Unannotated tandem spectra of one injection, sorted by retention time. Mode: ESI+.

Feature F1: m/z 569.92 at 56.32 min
msms = [(157.1224, 39), (175.1329, 100), (227.2004, 72), (228.2030, 10), (233.1746, 35), (255.2314, 10), (264.2680, 12), (278.2832, 13), (279.2874, 10), (283.2630, 15), (291.2158, 10), (299.2581, 32), (309.2258, 10), (311.2594, 16), (313.2724, 18), (422.8038, 12), (535.4719, 27), (536.4748, 9)]

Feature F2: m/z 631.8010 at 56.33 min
msms = [(133.0861, 6), (149.0233, 36), (157.1223, 37), (159.1379, 10), (175.1328, 100), (176.1364, 11), (177.0548, 5), (227.2006, 11), (228.2039, 8), (233.1747, 44), (234.1780, 5), (251.1848, 5), (285.2422, 6), (291.2165, 8), (309.2271, 5), (413.2643, 5), (447.2911, 5), (501.3506, 6)]

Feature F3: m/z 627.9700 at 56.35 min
msms = [(175.1329, 100), (176.1360, 11), (184.0728, 6), (227.2004, 96), (228.2037, 15), (233.1744, 48), (251.1849, 6), (285.0082, 5), (291.2162, 9), (309.2267, 7), (355.0707, 10), (367.2678, 7), (425.3094, 7), (447.2919, 6), (478.3638, 7), (513.3486, 25), (514.3516, 18), (515.3598, 11)]

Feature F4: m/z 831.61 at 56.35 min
msms = [(175.1329, 100), (177.1636, 15), (184.0733, 86), (210.0885, 17), (225.0431, 12), (233.1745, 48), (259.2417, 19), (285.0091, 17), (291.2167, 14), (299.0613, 21), (307.2631, 16), (355.0692, 18), (359.0283, 15), (361.2730, 17), (413.2646, 12), (495.2650, 19), (551.3278, 23), (607.3912, 14)]

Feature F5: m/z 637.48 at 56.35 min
msms = [(149.0233, 33), (157.1223, 42), (159.1380, 8), (175.1328, 100), (176.1361, 10), (233.1745, 46), (291.2158, 11), (361.3205, 10), (379.3315, 20), (389.2503, 10), (447.2926, 11), (505.3344, 11), (532.3680, 14), (533.3663, 13), (563.3717, 9), (578.4102, 28), (579.4100, 22), (621.4170, 10)]

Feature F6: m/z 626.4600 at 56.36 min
msms = [(149.0233, 95), (157.1223, 48), (159.1382, 11), (167.0339, 10), (175.1330, 100), (176.1363, 8), (184.0735, 8), (227.2005, 98), (233.1745, 45), (283.2632, 8), (291.2165, 10), (367.2701, 8), (457.2855, 18), (478.3683, 9), (513.3488, 61), (514.3533, 25), (515.3630, 20), (569.4136, 9)]

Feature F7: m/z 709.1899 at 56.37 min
msms = [(149.0234, 17), (157.1224, 39), (159.1379, 10), (175.1329, 98), (176.1361, 11), (184.0733, 59), (185.0772, 9), (193.1590, 7), (227.2004, 68), (228.2040, 11), (233.1745, 41), (291.2162, 8), (446.3840, 39), (458.3834, 30), (459.3859, 11), (472.3996, 100), (473.4027, 24), (566.5198, 9)]

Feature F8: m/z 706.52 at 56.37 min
msms = [(149.0234, 6), (157.1224, 13), (168.0785, 6), (175.1329, 27), (176.1362, 3), (184.0733, 100), (185.0772, 6), (227.2007, 20), (233.1745, 11), (291.2162, 3), (373.3206, 3), (391.3330, 3), (458.3836, 8), (472.3979, 4), (563.5137, 10), (564.5135, 6), (565.5187, 16), (566.5211, 7)]

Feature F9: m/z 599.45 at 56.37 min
msms = [(149.0233, 34), (157.1223, 49), (159.1380, 9), (175.1329, 100), (176.1365, 8), (227.2001, 23), (233.1745, 44), (234.1780, 7), (251.1844, 8), (255.2312, 9), (291.2163, 11), (309.2782, 14), (313.2733, 8), (314.2764, 6), (343.0554, 8), (367.2695, 7), (447.2923, 8), (469.1963, 6)]

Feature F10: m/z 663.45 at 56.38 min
msms = [(173.1325, 7), (175.1329, 4), (259.2416, 7), (361.2733, 10), (363.2901, 2), (383.1400, 4), (439.2031, 23), (440.2068, 6), (495.2655, 73), (496.2687, 25), (497.2723, 4), (551.3284, 100), (552.3317, 43), (553.3348, 7), (607.3909, 31), (608.3943, 15), (609.3956, 3), (663.4533, 4)]

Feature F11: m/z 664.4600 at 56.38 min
msms = [(173.1324, 7), (175.1328, 3), (177.1636, 3), (259.2418, 12), (361.2733, 14), (362.2773, 3), (383.1406, 5), (439.2026, 25), (440.2064, 8), (495.2657, 73), (496.2688, 29), (497.2719, 6), (551.3283, 100), (552.3316, 44), (553.3344, 10), (607.3910, 29), (608.3939, 16), (609.3978, 4)]

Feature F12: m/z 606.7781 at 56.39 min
msms = [(133.0858, 12), (149.0234, 17), (157.1223, 48), (159.1380, 10), (173.1169, 6), (175.1329, 100), (176.1362, 11), (184.0731, 6), (227.2005, 9), (233.1745, 39), (239.1083, 12), (253.0353, 6), (265.9617, 6), (266.9579, 7), (291.2167, 8), (367.2691, 7), (439.1476, 6), (495.2079, 7)]

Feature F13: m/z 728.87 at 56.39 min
msms = [(157.1223, 5), (168.0784, 8), (175.1329, 14), (184.0734, 9), (233.1745, 6), (236.1489, 5), (270.2788, 18), (280.2996, 16), (298.3101, 29), (316.3210, 6), (470.3831, 2), (474.3782, 5), (488.3941, 7), (489.3981, 3), (532.5447, 6), (550.5557, 100), (551.5587, 3), (726.6229, 8)]

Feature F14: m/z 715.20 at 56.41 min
msms = [(149.0233, 48), (157.1222, 43), (159.1376, 12), (168.0788, 13), (175.1329, 100), (184.0736, 13), (227.2003, 47), (233.1745, 50), (236.1487, 45), (442.3529, 15), (460.3616, 15), (461.3676, 13), (470.3837, 20), (471.3855, 13), (488.3939, 53), (489.3984, 35), (712.6105, 40), (713.6157, 56)]

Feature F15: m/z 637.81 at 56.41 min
msms = [(149.0233, 41), (157.1223, 46), (159.1379, 10), (171.1012, 11), (175.1329, 100), (176.1361, 12), (184.0734, 11), (227.2007, 9), (233.1746, 50), (291.2160, 12), (367.2678, 9), (379.3317, 13), (447.2933, 12), (532.3691, 14), (533.3674, 15), (578.4094, 30), (579.4090, 26), (621.4120, 9)]

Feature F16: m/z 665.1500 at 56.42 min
msms = [(173.1325, 6), (175.1330, 3), (259.2418, 12), (361.2732, 16), (362.2772, 4), (383.1399, 5), (439.2029, 21), (440.2062, 7), (495.2656, 62), (496.2687, 26), (497.2720, 5), (551.3284, 100), (552.3318, 51), (553.3349, 12), (607.3910, 30), (608.3944, 16), (609.3981, 4), (663.4538, 4)]

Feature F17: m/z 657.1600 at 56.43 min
msms = [(149.0233, 9), (157.1223, 43), (159.1378, 9), (173.1170, 6), (175.1329, 100), (176.1362, 10), (227.2004, 27), (233.1745, 42), (251.1845, 5), (291.2163, 10), (309.2277, 6), (367.2698, 7), (389.2513, 7), (447.2923, 9), (505.3338, 9), (563.3743, 8), (579.4103, 11), (621.4155, 9)]

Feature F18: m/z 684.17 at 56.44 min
msms = [(149.0233, 16), (175.1329, 26), (177.1637, 100), (178.1669, 16), (189.1637, 42), (259.2418, 76), (260.2449, 19), (355.0691, 15), (359.0282, 47), (360.0287, 15), (361.2734, 78), (362.2766, 23), (446.3835, 84), (447.3870, 21), (460.4000, 44), (496.2693, 31), (497.2721, 16), (552.3311, 21)]

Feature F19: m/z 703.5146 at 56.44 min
msms = [(149.0233, 44), (157.1222, 41), (159.1377, 16), (168.0786, 39), (175.1329, 100), (184.0733, 45), (233.1746, 50), (297.2573, 21), (299.0615, 13), (312.3259, 65), (313.3287, 15), (357.2646, 20), (359.0287, 14), (462.4054, 23), (463.4087, 16), (563.5029, 86), (564.5083, 39), (701.6375, 22)]

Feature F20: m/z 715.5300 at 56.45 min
msms = [(149.0233, 43), (157.1223, 38), (159.1379, 8), (168.0784, 19), (175.1328, 100), (176.1363, 11), (184.0735, 12), (227.2004, 45), (233.1746, 43), (236.1492, 18), (291.2154, 10), (367.2688, 8), (447.2905, 8), (461.3655, 8), (471.3869, 9), (488.3941, 16), (489.3971, 25), (713.6154, 35)]

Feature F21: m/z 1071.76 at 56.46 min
msms = [(259.2418, 3), (285.0095, 5), (299.0613, 4), (355.0695, 6), (359.0284, 7), (439.2028, 9), (495.2656, 58), (496.2688, 21), (497.2719, 3), (551.3285, 100), (552.3317, 39), (553.3350, 9), (607.3910, 87), (608.3941, 40), (609.3967, 9), (663.4534, 40), (664.4568, 21), (665.4599, 5)]

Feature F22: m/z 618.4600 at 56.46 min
msms = [(133.0861, 6), (149.0235, 14), (157.1222, 44), (158.1258, 3), (159.1378, 8), (173.1176, 3), (175.1329, 100), (176.1363, 10), (227.2000, 13), (233.1746, 40), (234.1778, 6), (239.1064, 22), (291.2166, 7), (309.2270, 3), (367.2684, 3), (447.2888, 6), (505.3352, 6), (563.3757, 6)]

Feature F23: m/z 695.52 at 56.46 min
msms = [(149.0233, 54), (157.0861, 19), (157.1223, 35), (159.1376, 9), (171.1375, 9), (175.1328, 96), (176.1360, 10), (184.0736, 13), (227.2000, 10), (233.1745, 48), (291.2165, 9), (446.3835, 100), (447.3871, 16), (458.3834, 27), (472.3999, 30), (473.4014, 8), (578.4083, 8), (579.4101, 9)]

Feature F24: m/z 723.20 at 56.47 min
msms = [(157.1223, 14), (175.1329, 34), (184.0733, 59), (185.0769, 5), (233.1746, 15), (236.1490, 5), (297.2580, 7), (439.2035, 6), (472.4001, 23), (474.3783, 10), (484.3994, 100), (485.4026, 37), (486.3892, 7), (495.2650, 29), (496.2690, 10), (551.3285, 15), (552.3328, 6), (607.3905, 7)]

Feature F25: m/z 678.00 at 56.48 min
msms = [(149.0235, 3), (157.1223, 6), (173.1323, 10), (175.1330, 14), (233.1748, 6), (261.2578, 5), (357.2414, 4), (363.2889, 4), (423.1703, 4), (439.2028, 17), (495.2656, 100), (549.3133, 10), (550.3163, 4), (551.3284, 94), (605.3763, 7), (606.3787, 4), (607.3909, 47), (663.4540, 12)]

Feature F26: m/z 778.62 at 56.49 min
msms = [(167.0339, 33), (168.0784, 5), (175.1329, 17), (184.0733, 100), (185.0769, 6), (227.2003, 18), (233.1745, 8), (241.1788, 7), (255.2319, 9), (256.2368, 3), (259.1905, 6), (299.0622, 3), (309.2788, 5), (359.0309, 3), (389.3885, 17), (390.3908, 4), (413.2661, 6), (551.3295, 3)]

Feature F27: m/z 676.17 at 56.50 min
msms = [(149.0233, 19), (157.1223, 34), (159.1383, 10), (173.1174, 7), (175.1329, 100), (176.1360, 9), (184.0730, 12), (227.1999, 6), (233.1748, 38), (234.1783, 6), (251.1852, 5), (257.2474, 6), (284.2944, 5), (291.2138, 11), (309.2260, 8), (423.1734, 10), (549.3131, 34), (605.3747, 25)]

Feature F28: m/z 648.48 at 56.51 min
msms = [(184.0737, 6), (189.1634, 8), (227.2012, 9), (233.1746, 23), (239.1059, 11), (240.1100, 7), (259.2417, 100), (260.2451, 30), (269.2264, 16), (270.2291, 3), (287.2368, 5), (361.2730, 49), (362.2770, 13), (389.2679, 76), (390.2713, 22), (391.2771, 3), (403.2838, 5), (646.4880, 11)]

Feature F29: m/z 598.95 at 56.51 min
msms = [(149.0233, 44), (157.1223, 46), (159.1379, 9), (175.1329, 100), (176.1363, 11), (227.2005, 22), (233.1746, 40), (255.2317, 11), (291.2155, 7), (292.2999, 6), (309.2789, 13), (313.2732, 21), (314.2765, 7), (343.0553, 10), (367.2686, 8), (447.2921, 9), (469.1945, 9), (505.3335, 7)]

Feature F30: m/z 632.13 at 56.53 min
msms = [(133.0860, 8), (149.0234, 60), (150.0269, 6), (157.1223, 41), (159.1382, 9), (167.0339, 8), (175.1330, 100), (176.1362, 10), (177.0543, 6), (227.2009, 8), (233.1746, 40), (234.1781, 7), (285.2421, 7), (291.2118, 7), (309.2269, 6), (367.2678, 6), (413.2642, 6), (505.3364, 7)]

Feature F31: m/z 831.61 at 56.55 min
msms = [(175.1330, 96), (176.1361, 13), (177.1637, 16), (184.0734, 100), (210.0889, 44), (225.0428, 12), (233.1745, 46), (259.2415, 20), (285.0097, 15), (299.0614, 19), (355.0695, 12), (361.2736, 19), (413.2681, 12), (495.2667, 14), (551.3287, 29), (552.3339, 13), (607.3918, 20), (608.3968, 14)]

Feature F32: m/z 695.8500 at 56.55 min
msms = [(149.0233, 33), (157.0862, 11), (157.1223, 20), (175.1329, 61), (184.0732, 6), (227.2001, 7), (233.1748, 25), (413.2645, 6), (446.3837, 100), (447.3871, 24), (458.3841, 15), (460.3996, 34), (472.3999, 23), (473.4022, 7), (505.3351, 7), (563.3732, 7), (578.4067, 6), (579.4103, 8)]

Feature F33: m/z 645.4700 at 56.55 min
msms = [(135.1169, 40), (149.0232, 19), (157.1224, 29), (173.1321, 18), (175.1329, 77), (177.1635, 26), (189.1640, 6), (227.2002, 11), (233.1747, 32), (239.1065, 100), (240.1093, 18), (241.1228, 31), (259.2419, 100), (269.2254, 14), (361.2734, 53), (389.2689, 61), (515.3623, 32), (516.3658, 6)]

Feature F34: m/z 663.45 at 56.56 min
msms = [(173.1325, 4), (175.1333, 2), (259.2422, 8), (361.2735, 9), (383.1408, 3), (439.2028, 12), (440.2066, 4), (495.2657, 48), (496.2690, 16), (497.2710, 3), (551.3285, 100), (552.3318, 41), (553.3348, 7), (607.3914, 31), (608.3949, 16), (609.3982, 3), (663.4557, 5)]

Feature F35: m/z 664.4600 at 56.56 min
msms = [(173.1323, 4), (177.1636, 3), (259.2419, 12), (361.2729, 17), (362.2766, 3), (383.1415, 3), (439.2026, 13), (440.2049, 4), (495.2655, 47), (496.2684, 19), (497.2713, 4), (551.3284, 100), (552.3314, 45), (553.3351, 10), (607.3907, 31), (608.3937, 16), (609.3969, 5), (664.4564, 2)]

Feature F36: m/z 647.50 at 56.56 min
msms = [(135.1170, 51), (149.0232, 12), (157.1225, 23), (173.1325, 12), (175.1328, 53), (177.1636, 27), (233.1741, 19), (239.1063, 53), (240.1095, 10), (241.1215, 17), (259.2419, 100), (260.2452, 19), (269.2263, 18), (361.2731, 45), (362.2773, 13), (389.2683, 55), (390.2721, 18), (647.5043, 61)]

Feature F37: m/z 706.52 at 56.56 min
msms = [(149.0234, 7), (157.1223, 10), (168.0784, 2), (175.1329, 22), (176.1363, 3), (184.0733, 100), (185.0769, 5), (193.1589, 4), (227.2003, 19), (233.1742, 9), (291.2163, 3), (297.2566, 2), (551.3260, 4), (563.5422, 7), (564.5375, 4), (565.5192, 8), (566.5217, 4), (607.3911, 4)]

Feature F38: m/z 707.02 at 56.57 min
msms = [(149.0233, 8), (157.1223, 13), (159.1379, 3), (175.1330, 29), (176.1361, 3), (184.0733, 100), (185.0768, 6), (193.1586, 6), (199.1690, 3), (227.2005, 26), (233.1744, 15), (291.2162, 3), (357.2631, 3), (551.3305, 4), (563.5457, 6), (564.5228, 3), (565.5153, 9), (566.5194, 3)]

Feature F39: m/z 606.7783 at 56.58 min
msms = [(133.0860, 9), (149.0235, 9), (157.1223, 31), (159.1379, 5), (175.1330, 67), (176.1364, 6), (184.0736, 9), (217.1040, 4), (227.2004, 7), (233.1746, 22), (234.1774, 4), (239.1068, 100), (240.1102, 39), (241.1222, 10), (242.1255, 4), (265.9618, 5), (266.9586, 4), (291.2160, 6)]

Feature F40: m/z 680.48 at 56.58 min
msms = [(173.1325, 13), (175.1333, 5), (177.1638, 41), (189.1638, 18), (259.2419, 38), (361.2735, 38), (363.2893, 6), (439.2032, 19), (495.2657, 100), (496.2687, 36), (497.2712, 6), (551.3285, 88), (552.3320, 38), (553.3331, 7), (607.3910, 42), (608.3945, 20), (663.4537, 10), (664.4554, 5)]

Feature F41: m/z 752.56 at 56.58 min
msms = [(157.1223, 23), (175.1330, 67), (176.1362, 5), (177.1626, 4), (184.0734, 100), (185.0771, 19), (186.0780, 9), (227.2005, 56), (228.2043, 9), (233.1744, 32), (251.1848, 5), (255.2320, 6), (283.2632, 5), (284.2661, 5), (291.2163, 8), (367.2686, 6), (413.2672, 9), (551.3307, 7)]

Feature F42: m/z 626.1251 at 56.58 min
msms = [(149.0234, 78), (150.0272, 5), (157.1225, 41), (159.1381, 9), (167.0340, 8), (175.1329, 100), (184.0730, 10), (227.2004, 51), (233.1748, 44), (251.1846, 8), (283.2626, 8), (457.2854, 8), (459.3022, 9), (513.3478, 24), (514.3552, 11), (515.3645, 36), (516.3679, 5), (569.4136, 8)]

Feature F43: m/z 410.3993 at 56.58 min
msms = [(57.0707, 11), (71.0863, 14), (149.0234, 100), (150.0267, 13), (167.0339, 5)]

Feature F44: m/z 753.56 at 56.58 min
msms = [(157.1223, 43), (175.1330, 100), (176.1365, 11), (184.0733, 51), (185.0765, 11), (227.2004, 72), (228.2037, 15), (233.1745, 54), (251.1840, 10), (291.2155, 12), (309.2270, 5), (367.2682, 9), (413.2654, 11), (447.2929, 5), (505.3357, 5), (551.3311, 10), (621.4174, 9), (753.5641, 22)]

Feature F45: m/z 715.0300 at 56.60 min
msms = [(149.0233, 37), (157.1224, 40), (159.1382, 8), (168.0784, 31), (175.1329, 100), (176.1360, 9), (184.0733, 10), (227.2005, 37), (233.1746, 46), (234.1781, 8), (236.1490, 26), (291.2170, 11), (460.4012, 7), (470.3839, 9), (488.3947, 31), (489.3994, 15), (575.5037, 8), (712.6132, 32)]

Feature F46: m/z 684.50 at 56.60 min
msms = [(149.0234, 19), (175.1329, 22), (177.1637, 100), (178.1671, 16), (189.1637, 42), (233.1742, 11), (259.2418, 81), (260.2451, 24), (285.0092, 9), (299.0610, 10), (359.0277, 28), (361.2733, 76), (362.2766, 25), (446.3837, 32), (447.3883, 10), (460.4012, 18), (497.2712, 9), (553.3347, 9)]

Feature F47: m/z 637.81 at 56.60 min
msms = [(149.0233, 33), (157.1224, 41), (171.1021, 8), (175.1329, 100), (176.1364, 10), (184.0737, 12), (227.2000, 9), (233.1745, 41), (234.1783, 8), (239.1073, 15), (447.2946, 10), (505.3337, 9), (532.3702, 15), (533.3696, 12), (563.3754, 9), (578.4091, 29), (579.4102, 18), (621.4187, 10)]

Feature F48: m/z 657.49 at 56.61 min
msms = [(149.0234, 13), (157.1224, 41), (159.1378, 10), (173.1174, 5), (175.1329, 100), (176.1362, 10), (184.0732, 5), (227.2003, 19), (233.1746, 46), (234.1772, 5), (251.1843, 5), (291.2153, 12), (309.2282, 9), (367.2678, 6), (447.2900, 6), (563.3743, 5), (579.4079, 9), (621.4152, 5)]

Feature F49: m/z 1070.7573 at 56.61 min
msms = [(149.0233, 34), (167.0340, 4), (173.1325, 3), (177.1638, 3), (285.0097, 4), (359.0282, 3), (383.1405, 3), (439.2029, 18), (440.2065, 5), (495.2655, 69), (496.2691, 21), (551.3282, 100), (552.3315, 36), (553.3346, 5), (607.3909, 34), (608.3946, 14), (663.4532, 6), (664.4551, 3)]

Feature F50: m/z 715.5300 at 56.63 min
msms = [(149.0233, 39), (157.1223, 50), (159.1378, 10), (168.0783, 60), (175.1329, 100), (176.1359, 11), (184.0735, 16), (227.2004, 42), (233.1745, 44), (236.1490, 15), (291.2159, 8), (447.2919, 8), (488.3951, 10), (489.4002, 12), (575.5035, 11), (621.4175, 8), (679.4660, 11), (713.6164, 23)]

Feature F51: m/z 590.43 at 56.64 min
msms = [(175.1329, 29), (176.1362, 4), (195.1227, 10), (225.0415, 2), (227.2008, 5), (233.1752, 12), (239.1064, 100), (240.1097, 55), (241.1208, 9), (242.1260, 6), (283.2632, 5), (290.2841, 4), (301.1404, 3), (309.2268, 3), (310.3098, 3), (413.2654, 8), (414.2686, 3)]

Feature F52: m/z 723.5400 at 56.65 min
msms = [(157.1223, 24), (175.1328, 56), (184.0733, 65), (227.1998, 10), (233.1746, 24), (297.2572, 19), (439.2030, 13), (472.3994, 100), (473.4030, 21), (474.3781, 15), (484.3994, 85), (485.4022, 30), (486.3730, 11), (495.2653, 59), (496.2690, 21), (551.3279, 45), (552.3312, 16), (607.3895, 19)]

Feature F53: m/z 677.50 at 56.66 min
msms = [(149.0233, 15), (157.1223, 39), (159.1381, 8), (175.1328, 100), (176.1364, 12), (184.0731, 8), (233.1746, 40), (423.1705, 11), (447.2907, 7), (479.2331, 6), (505.3344, 6), (511.2624, 7), (549.3120, 39), (550.3177, 12), (563.3781, 9), (605.3754, 25), (606.3756, 9), (621.4147, 6)]

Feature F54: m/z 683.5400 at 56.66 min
msms = [(175.1331, 17), (177.1638, 100), (178.1671, 16), (189.1637, 43), (233.1740, 8), (259.2418, 84), (260.2453, 23), (359.0282, 19), (361.2733, 80), (362.2769, 26), (446.3831, 22), (460.4013, 15), (495.2665, 15), (496.2693, 37), (497.2722, 10), (552.3315, 30), (553.3345, 8), (608.3950, 13)]

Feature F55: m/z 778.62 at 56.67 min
msms = [(167.0339, 18), (168.0781, 10), (175.1330, 10), (177.1640, 2), (184.0733, 100), (185.0765, 6), (227.2003, 9), (233.1743, 5), (241.1787, 6), (255.2322, 2), (259.1900, 4), (355.0688, 2), (359.0269, 2), (389.3888, 7), (413.2672, 2)]

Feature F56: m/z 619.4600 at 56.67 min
msms = [(135.0807, 12), (149.0233, 12), (157.1223, 43), (159.1380, 8), (175.1330, 100), (176.1364, 8), (184.0734, 9), (227.2000, 17), (233.1745, 32), (239.1065, 91), (240.1101, 19), (241.1224, 17), (281.1531, 11), (291.2165, 8), (295.1695, 13), (296.1744, 6), (505.3328, 7), (563.3751, 6)]

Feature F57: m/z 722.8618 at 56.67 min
msms = [(157.1223, 20), (175.1329, 58), (184.0733, 100), (185.0767, 11), (227.2003, 9), (233.1744, 23), (297.2576, 18), (439.2032, 10), (472.3996, 83), (474.3782, 11), (484.3997, 61), (485.4023, 22), (486.3756, 9), (495.2655, 51), (496.2686, 17), (551.3286, 29), (552.3323, 12), (607.3912, 14)]

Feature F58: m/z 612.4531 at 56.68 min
msms = [(133.0859, 9), (149.0233, 26), (157.1224, 40), (159.1383, 9), (175.1329, 100), (176.1362, 10), (227.2004, 51), (233.1747, 41), (239.0944, 17), (285.0094, 39), (287.0062, 8), (299.0613, 24), (300.0623, 9), (355.0694, 28), (356.0703, 15), (357.0683, 12), (418.9939, 8), (501.3470, 10)]

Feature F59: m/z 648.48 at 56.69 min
msms = [(135.1168, 51), (149.0234, 8), (149.1326, 10), (157.1222, 22), (163.1483, 6), (175.1328, 45), (177.1638, 25), (189.1636, 9), (227.2002, 10), (233.1740, 14), (239.1061, 14), (259.2418, 100), (260.2453, 27), (269.2263, 17), (361.2736, 43), (362.2758, 15), (389.2683, 55), (390.2721, 15)]

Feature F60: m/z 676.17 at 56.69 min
msms = [(149.0234, 22), (157.1222, 38), (159.1376, 10), (175.1329, 100), (176.1363, 7), (184.0735, 11), (227.2007, 9), (233.1747, 47), (234.1780, 6), (291.2170, 7), (309.2282, 6), (367.2688, 6), (423.1723, 7), (505.3340, 8), (549.3132, 25), (563.3773, 7), (605.3738, 15), (621.4221, 10)]

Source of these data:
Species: Theonella swinhoei
Mass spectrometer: Q Exactive
Material: whole sponge
Strain: yellow chemotype
Dataset: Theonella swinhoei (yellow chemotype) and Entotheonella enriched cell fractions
